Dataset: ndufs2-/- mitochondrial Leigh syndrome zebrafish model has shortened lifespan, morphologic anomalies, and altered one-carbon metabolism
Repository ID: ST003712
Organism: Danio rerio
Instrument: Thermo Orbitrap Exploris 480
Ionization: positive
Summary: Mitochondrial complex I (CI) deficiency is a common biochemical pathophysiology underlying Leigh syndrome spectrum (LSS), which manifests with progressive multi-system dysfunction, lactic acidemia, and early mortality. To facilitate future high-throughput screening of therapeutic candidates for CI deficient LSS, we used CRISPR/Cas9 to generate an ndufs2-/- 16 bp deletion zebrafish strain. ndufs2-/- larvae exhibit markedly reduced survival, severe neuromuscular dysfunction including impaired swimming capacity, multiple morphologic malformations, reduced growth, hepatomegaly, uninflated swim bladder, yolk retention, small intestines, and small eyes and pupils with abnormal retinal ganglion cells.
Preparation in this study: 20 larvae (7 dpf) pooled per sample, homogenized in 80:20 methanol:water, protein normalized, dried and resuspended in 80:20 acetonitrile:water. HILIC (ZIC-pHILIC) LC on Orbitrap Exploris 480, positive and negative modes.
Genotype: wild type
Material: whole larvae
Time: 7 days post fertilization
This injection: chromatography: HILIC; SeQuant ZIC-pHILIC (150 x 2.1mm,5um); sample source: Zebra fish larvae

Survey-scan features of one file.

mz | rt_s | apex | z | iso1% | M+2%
1154.293 | 746 | 7.6e4 | - | - | -
175.090 | 746 | 7.4e4 | - | - | -
194.154 | 746 | 7.3e4 | - | - | -
1062.112 | 746 | 7.1e4 | - | - | -
509.007 | 746 | 6.9e4 | - | - | -
648.381 | 746 | 6.7e4 | - | - | -
167.080 | 746 | 6.6e4 | - | - | -
224.186 | 746 | 6.5e4 | - | - | -
150.113 | 747 | 1.2e6 | 1 | 8 | -
163.133 | 747 | 2.3e5 | - | - | -
145.097 | 747 | 1.2e5 | - | - | -
177.087 | 747 | 1.1e5 | - | - | -
405.073 | 747 | 1.1e5 | - | - | -
140.986 | 747 | 1.0e5 | - | - | -
198.161 | 747 | 9.1e4 | - | - | -
169.096 | 747 | 7.7e4 | - | - | -
172.097 | 747 | 7.5e4 | - | - | -
212.165 | 747 | 7.3e4 | - | - | -
117.066 | 747 | 7.2e4 | - | - | -
119.082 | 747 | 6.9e4 | - | - | -
360.024 | 747 | 6.6e4 | - | - | -
382.015 | 749 | 9.4e5 | - | - | -
234.077 | 749 | 7.9e5 | - | - | -
555.147 | 749 | 6.2e5 | - | - | -
194.118 | 749 | 4.1e5 | - | - | -
961.995 | 749 | 2.1e5 | - | - | -
888.149 | 749 | 1.3e5 | - | - | -
331.055 | 749 | 1.3e5 | - | - | -
290.270 | 749 | 1.2e5 | - | - | -
126.970 | 749 | 9.6e4 | - | - | -
200.059 | 749 | 7.8e4 | - | - | -
228.196 | 749 | 7.4e4 | - | - | -
156.113 | 749 | 6.9e4 | - | - | -
366.041 | 750 | 1.1e6 | 1 | 12 | -
132.066 | 750 | 8.5e5 | - | - | -
250.051 | 750 | 6.4e5 | - | - | -
336.209 | 750 | 3.1e5 | 2 | 43 | -
962.162 | 750 | 1.5e5 | - | - | -
464.006 | 750 | 1.4e5 | - | - | -
310.202 | 750 | 1.1e5 | - | - | -
404.136 | 750 | 9.5e4 | - | - | -
747.049 | 750 | 9.3e4 | - | - | -
384.014 | 750 | 9.2e4 | - | - | -
331.154 | 750 | 8.6e4 | - | - | -
442.024 | 750 | 8.3e4 | - | - | -
164.092 | 750 | 8.2e4 | - | - | -
479.979 | 750 | 7.9e4 | - | - | -
285.070 | 750 | 7.6e4 | - | - | -
101.071 | 750 | 7.4e4 | - | - | -
160.097 | 750 | 7.3e4 | - | - | -
731.075 | 750 | 7.3e4 | - | - | -
726.071 | 750 | 7.0e4 | - | - | -
388.024 | 751 | 3.1e5 | 1 | 15 | -
195.123 | 751 | 2.9e5 | - | - | -
189.074 | 751 | 1.4e5 | - | - | -
410.006 | 751 | 8.1e4 | - | - | -
468.183 | 751 | 6.8e4 | - | - | -
597.949 | 751 | 6.4e4 | - | - | -
136.062 | 753 | 4.5e5 | - | - | -
208.118 | 753 | 4.1e5 | - | - | -
888.305 | 753 | 1.1e5 | - | - | -
1134.987 | 753 | 9.4e4 | - | - | -
268.133 | 754 | 3.2e5 | - | - | -
403.997 | 754 | 2.8e5 | - | - | -
113.071 | 754 | 1.1e5 | - | - | -
102.092 | 754 | 9.8e4 | - | - | -
270.149 | 754 | 7.9e4 | - | - | -
425.980 | 756 | 1.0e5 | - | - | -
313.144 | 756 | 9.0e4 | - | - | -
157.080 | 756 | 6.8e4 | - | - | -
581.976 | 756 | 6.6e4 | - | - | -
130.086 | 757 | 1.5e6 | - | - | -
214.091 | 759 | 7.4e4 | - | - | -
84.081 | 760 | 4.7e5 | - | - | -
191.077 | 760 | 2.8e5 | - | - | -
129.103 | 762 | 1.3e5 | - | - | -
170.129 | 763 | 1.5e6 | - | - | -
207.051 | 763 | 8.9e4 | - | - | -
385.030 | 763 | 6.4e4 | - | - | -
131.090 | 764 | 1.0e5 | - | - | -
136.062 | 766 | 4.4e5 | - | - | -
300.690 | 766 | 7.5e4 | - | - | -
142.035 | 766 | 7.2e4 | - | - | -
187.108 | 769 | 1.2e5 | - | - | -
118.087 | 770 | 1.4e5 | - | - | -
158.922 | 772 | 6.9e4 | - | - | -
1031.807 | 774 | 7.9e4 | - | - | -
104.071 | 776 | 5.6e5 | - | - | -
136.062 | 777 | 3.9e5 | - | - | -
367.095 | 777 | 2.0e5 | - | - | -
247.167 | 777 | 1.1e5 | - | - | -
142.948 | 779 | 9.3e4 | - | - | -
164.930 | 780 | 8.7e4 | - | - | -
289.050 | 782 | 1.3e5 | - | - | -
171.150 | 783 | 1.3e6 | - | - | -
428.038 | 783 | 6.8e5 | 1 | 9 | -
119.090 | 783 | 2.6e5 | - | - | -
95.061 | 783 | 1.5e5 | - | - | -
887.919 | 783 | 8.4e4 | - | - | -
450.020 | 785 | 7.1e4 | - | - | -
213.075 | 787 | 1.2e5 | - | - | -
158.165 | 787 | 6.9e4 | - | - | -
242.285 | 789 | 1.1e5 | - | - | -
1134.686 | 789 | 8.2e4 | - | - | -
247.167 | 790 | 1.1e5 | - | - | -
176.116 | 792 | 5.8e5 | - | - | -
197.101 | 792 | 4.3e5 | - | - | -
219.083 | 792 | 2.1e5 | - | - | -
235.057 | 792 | 1.4e5 | - | - | -
176.140 | 793 | 2.8e5 | - | - | -
257.933 | 793 | 2.3e5 | - | - | -
172.120 | 793 | 6.7e4 | - | - | -
212.096 | 795 | 1.2e6 | - | - | -
158.093 | 795 | 2.9e5 | - | - | -
962.413 | 795 | 8.3e4 | - | - | -
1049.267 | 795 | 7.7e4 | - | - | -
136.062 | 796 | 3.6e5 | - | - | -
146.165 | 799 | 5.0e5 | - | - | -
961.829 | 802 | 9.1e4 | - | - | -
171.150 | 805 | 1.3e6 | - | - | -
128.954 | 808 | 1.8e5 | - | - | -
144.928 | 810 | 3.3e5 | - | - | -
136.062 | 810 | 3.3e5 | - | - | -
451.121 | 810 | 7.1e4 | - | - | -
315.971 | 813 | 9.0e4 | - | - | -
1049.177 | 813 | 7.3e4 | - | - | -
189.135 | 816 | 2.7e5 | 1 | 10 | -
204.045 | 819 | 1.4e6 | - | - | -
170.129 | 819 | 1.3e6 | - | - | -
180.904 | 820 | 9.1e4 | - | - | -
104.071 | 822 | 5.7e5 | - | - | -
136.062 | 822 | 3.7e5 | 1 | 6 | -
160.902 | 822 | 2.4e5 | - | - | -
390.878 | 822 | 1.5e5 | - | - | -
184.063 | 822 | 6.8e4 | - | - | -
186.035 | 823 | 6.4e5 | - | - | -
961.996 | 825 | 1.1e5 | - | - | -
104.992 | 825 | 6.5e4 | - | - | -
230.125 | 829 | 2.0e5 | - | - | -
171.150 | 835 | 1.2e6 | - | - | -
298.995 | 835 | 9.7e4 | - | - | -
962.079 | 839 | 9.8e4 | - | - | -
1049.267 | 839 | 6.6e4 | - | - | -
170.129 | 840 | 1.4e6 | - | - | -
179.036 | 840 | 8.3e4 | - | - | -
130.098 | 845 | 1.0e6 | 1 | 7 | -
374.904 | 845 | 1.8e5 | - | - | -
393.949 | 846 | 2.1e5 | - | - | -
205.049 | 848 | 1.2e5 | - | - | -
212.096 | 849 | 1.1e6 | - | - | -
150.113 | 849 | 1.0e6 | - | - | -
136.062 | 849 | 3.1e5 | - | - | -
263.082 | 849 | 1.5e5 | - | - | -
161.050 | 849 | 6.4e4 | - | - | -
171.150 | 851 | 1.2e6 | - | - | -
130.098 | 853 | 1.2e6 | - | - | -
153.064 | 853 | 3.3e5 | - | - | -
112.087 | 853 | 2.1e5 | - | - | -
221.072 | 853 | 1.3e5 | - | - | -
961.912 | 853 | 1.1e5 | - | - | -
214.641 | 853 | 6.6e4 | - | - | -
171.150 | 855 | 1.2e6 | - | - | -
136.062 | 855 | 3.0e5 | - | - | -
409.923 | 855 | 9.0e4 | - | - | -
335.946 | 855 | 7.6e4 | - | - | -
353.956 | 856 | 1.0e5 | - | - | -
198.001 | 858 | 6.6e4 | - | - | -
89.071 | 859 | 9.4e5 | - | - | -
240.012 | 859 | 1.9e5 | - | - | -
216.012 | 859 | 7.7e4 | - | - | -
257.039 | 861 | 3.0e5 | - | - | -
298.945 | 861 | 1.3e5 | - | - | -
468.856 | 862 | 1.1e5 | 1 | 26 | -
375.938 | 862 | 6.7e4 | - | - | -
179.061 | 864 | 5.0e5 | - | - | -
1049.540 | 864 | 6.6e4 | - | - | -
452.882 | 865 | 1.3e5 | - | - | -
258.023 | 865 | 1.2e5 | - | - | -
186.035 | 866 | 7.0e5 | - | - | -
149.024 | 866 | 2.1e5 | - | - | -
335.016 | 866 | 1.4e5 | - | - | -
357.982 | 866 | 1.0e5 | - | - | -
317.990 | 866 | 9.0e4 | - | - | -
307.019 | 868 | 6.7e4 | - | - | -
